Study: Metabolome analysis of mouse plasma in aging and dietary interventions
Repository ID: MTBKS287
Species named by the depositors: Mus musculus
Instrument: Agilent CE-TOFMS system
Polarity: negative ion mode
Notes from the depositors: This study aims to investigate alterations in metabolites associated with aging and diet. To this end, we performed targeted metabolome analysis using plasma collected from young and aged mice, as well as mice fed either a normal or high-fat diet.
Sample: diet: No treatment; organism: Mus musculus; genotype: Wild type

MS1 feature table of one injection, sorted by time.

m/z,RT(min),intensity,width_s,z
61.117,2.99,2.7e3,6,-
123.993,2.99,2.1e3,6,3
61.218,3.01,2.3e3,10,-
61.683,3.01,1.6e3,5,-
118.578,3.02,1.9e3,7,-
92.191,3.03,5.5e3,20,-
96.974,3.03,1.6e3,118,-
121.189,3.04,2.5e3,7,-
137.048,3.04,2.3e3,30,-
118.857,3.04,1.6e3,5,-
59.743,3.05,1.1e4,9,-
58.669,3.06,3.9e3,7,-
118.908,3.06,1.7e3,5,-
61.523,3.06,1.6e3,7,-
92.147,3.08,1.1e4,4,-
155.000,3.08,1.6e3,9,-
60.121,3.10,8.8e3,9,-
60.257,3.10,5.7e3,6,-
61.090,3.10,3.0e3,13,-
106.018,3.10,2.0e3,5,-
294.982,3.11,1.8e3,141,-
121.574,3.11,1.7e3,5,-
61.623,3.12,1.5e3,5,-
92.133,3.13,1.1e4,4,-
155.004,3.13,1.8e3,22,-
86.003,3.13,1.5e3,40,-
60.460,3.14,4.2e3,6,-
123.994,3.15,1.9e3,3,-
121.420,3.16,1.9e3,7,-
59.878,3.18,8.1e3,5,-
60.786,3.18,2.9e3,5,-
118.870,3.18,1.6e3,7,-
60.185,3.20,6.8e3,11,-
92.219,3.22,4.7e3,7,-
60.709,3.22,3.0e3,7,-
120.857,3.22,2.5e3,4,-
61.473,3.23,1.7e3,8,-
60.284,3.25,5.4e3,5,-
121.138,3.25,2.7e3,5,-
123.994,3.25,2.0e3,5,-
